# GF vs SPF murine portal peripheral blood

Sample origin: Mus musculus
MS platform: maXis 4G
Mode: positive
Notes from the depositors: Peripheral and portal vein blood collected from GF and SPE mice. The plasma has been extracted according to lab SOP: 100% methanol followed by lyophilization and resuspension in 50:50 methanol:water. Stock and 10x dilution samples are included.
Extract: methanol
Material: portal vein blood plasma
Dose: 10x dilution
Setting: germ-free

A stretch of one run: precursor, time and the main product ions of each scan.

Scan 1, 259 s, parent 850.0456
strong (>30%): 808.0018
medium (5-30%): 850.0433 809.0029 675.9729 655.9774 648.8441 441.9959 382.8131 365.0979 245.9410 227.9231 175.9897 167.9487
weak (<5%): 411.9529

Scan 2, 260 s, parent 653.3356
strong (>30%): 653.3347
weak (<5%): 633.3638 604.9953 592.9441 583.0463 406.8550 364.1490 343.8303 338.9140 307.9720 289.8617 249.9318 248.9036 217.1038

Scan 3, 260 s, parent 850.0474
strong (>30%): 808.0013
medium (5-30%): 809.0070 754.0664 659.9797 563.9795 555.1523 472.9357 380.9524 299.9349 293.9436 259.0218 243.9379 212.9152 87.0939

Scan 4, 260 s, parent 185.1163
strong (>30%): 185.1175
medium (5-30%): 179.0012 163.9412 163.1157 159.9741 149.0119 143.9938 143.9215 143.1062 122.9107 109.0677 105.9347 98.9694 97.9686

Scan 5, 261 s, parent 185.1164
strong (>30%): 185.1167 163.1185
medium (5-30%): 181.9508 167.1364 163.9406 162.0086 156.0735 148.0335 145.1066 142.9635 129.0914 113.9629 109.0656 98.9686

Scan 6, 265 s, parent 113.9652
strong (>30%): 113.9654 91.0030
medium (5-30%): 108.0106 102.9896 101.0062 100.9437 100.0077 97.9781 92.0015 91.9507 90.9471 82.9999 81.9993 81.9066

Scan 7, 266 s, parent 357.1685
strong (>30%): 357.1647 133.0878 131.0037
medium (5-30%): 349.1835 341.8889 318.1436 291.1499 226.1741 198.0863 189.0474 174.9933 145.0182 125.9870 95.0503

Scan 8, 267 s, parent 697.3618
strong (>30%): 697.3611
weak (<5%): 615.0372 586.6454 568.9764 555.3969 550.9648 547.0285 512.4601 498.9717 345.8100 285.1306 231.9049 206.8274 120.9975

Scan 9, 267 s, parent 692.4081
strong (>30%): 692.4016 676.3829 675.3746 89.0617
medium (5-30%): 622.0388 591.6089 557.8757 556.9036 377.4411 301.0884 224.8284 194.9496 174.0865 130.0888

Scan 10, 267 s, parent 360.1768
strong (>30%): 360.1750
medium (5-30%): 355.1429 320.2401 297.9845 261.1114 184.9907 182.9532 175.9885 170.0107 163.0760 162.9878 130.1599 102.9826 83.0880

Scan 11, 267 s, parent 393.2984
strong (>30%): 393.3034 368.6728
medium (5-30%): 303.0557 297.1335 266.9376 265.9521 264.9257 257.1741 257.0118 245.0850 238.0282 181.0011 177.0205 167.1038

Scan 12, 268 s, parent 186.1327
strong (>30%): 186.1322 163.9418 163.1146 163.0033 145.1057 143.9230 127.0945
medium (5-30%): 181.9516 181.1311 179.9935 163.9027 128.9509 118.9692 84.9595

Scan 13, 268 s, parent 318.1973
strong (>30%): 155.0970 133.0882 131.0059 89.0609
medium (5-30%): 299.2805 277.0201 274.0838 241.0212 225.0428 197.0577 192.0006 126.0683 102.0690 89.0410

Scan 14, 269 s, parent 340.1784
strong (>30%): 340.1794
medium (5-30%): 299.1560 297.9074 288.9746 281.0807 262.9784 247.0502 234.8348 211.0238 188.1019 172.0009 144.0807 131.0025 109.0626

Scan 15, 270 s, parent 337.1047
strong (>30%): 335.1501 331.2163 316.0385 314.8543 308.8885 294.9743 265.0788 258.0838 252.8055 247.0607 232.9217 230.0221 131.0058 125.9877

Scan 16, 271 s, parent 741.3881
strong (>30%): 741.3915
weak (<5%): 738.4472 737.4437 721.4337 621.9024 594.9799 582.5359 555.5707 418.4196 391.9327 212.0934 192.9297 133.0837 116.0422

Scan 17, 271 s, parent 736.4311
strong (>30%): 736.4309 719.4017 89.0621
medium (5-30%): 721.4126 720.4120 706.9971 621.7990 615.3886 480.2450 478.4315 354.9586 327.9944 177.1149 133.0880

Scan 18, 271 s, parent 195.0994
strong (>30%): 171.9604 158.0190 154.0043 153.9495 152.9509 138.0657 135.0459 115.0081
medium (5-30%): 184.9940 146.9942 125.0440 114.9296 108.9640 105.0743

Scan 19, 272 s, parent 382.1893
strong (>30%): 382.1905
medium (5-30%): 380.1879 133.0883 89.0611
weak (<5%): 379.6750 363.4108 329.9232 324.9257 270.9062 185.0406 167.9647 138.0498 109.9357 99.0477

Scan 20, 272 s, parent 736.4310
strong (>30%): 736.4302 719.4003
medium (5-30%): 678.9203 579.8453 532.9911 496.9615 428.8451 398.9132 340.8914 269.8598 263.9441 221.1427 213.8525 89.0582

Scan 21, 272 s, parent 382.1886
strong (>30%): 382.1888
medium (5-30%): 379.6883 335.0387 318.0339 268.9642 243.0467 225.1089 211.0672 160.0584 144.9942 133.0864 123.0855 99.0441 90.0659

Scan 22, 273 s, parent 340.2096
strong (>30%): 177.1148 133.0870 102.0685 89.0613
medium (5-30%): 313.0801 273.0388 249.9939 229.0073 137.1099 124.0811 111.0713 107.0694 103.0710 80.0551

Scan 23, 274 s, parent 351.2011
strong (>30%): 166.0936 144.0786 133.0882 89.0608
medium (5-30%): 337.9965 331.1761 297.0955 260.9434 227.8484 199.9799 157.0227 134.0902 123.0442 80.0563

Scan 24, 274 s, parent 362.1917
strong (>30%): 362.1930
medium (5-30%): 149.0131 144.9944
weak (<5%): 351.7089 318.8327 257.9783 256.0006 197.1093 193.0371 192.9025 185.0172 181.1317 177.9726 89.0596

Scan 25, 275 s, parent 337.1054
strong (>30%): 337.1046
medium (5-30%): 315.0722 307.9511 296.1556 284.0208 279.9953 265.0914 265.0130 264.1022 262.8777 250.9312 194.0912 164.9164 105.0336

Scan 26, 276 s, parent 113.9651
strong (>30%): 113.9641 91.0035
medium (5-30%): 100.9430 100.0050 93.8713 90.9493 81.9972

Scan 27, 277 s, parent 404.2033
strong (>30%): 404.2040
medium (5-30%): 402.1932 401.6907 375.2028 312.0239 277.0926 271.1281 210.0139 164.9832 149.0179 133.0905 130.9993
weak (<5%): 388.4502 293.0529

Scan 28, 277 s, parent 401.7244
strong (>30%): 393.2159 379.1707 371.2127 357.2354 282.9282 269.1163 228.0658 199.1006 174.0895 135.0808 133.9712 133.0864 102.9485 89.0593

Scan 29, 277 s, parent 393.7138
strong (>30%): 391.2682 349.1878 329.1566 274.9404 230.1134 213.0073 133.0862 99.0458 89.0612
medium (5-30%): 349.0103 323.9620 246.9586 177.0056 149.0250

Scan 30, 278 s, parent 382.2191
strong (>30%): 329.1658 269.7116 261.0294 252.0287 235.0576 215.0608 177.1191 166.9754 166.0902 157.0257 156.9756 147.1182 144.0761 89.0623
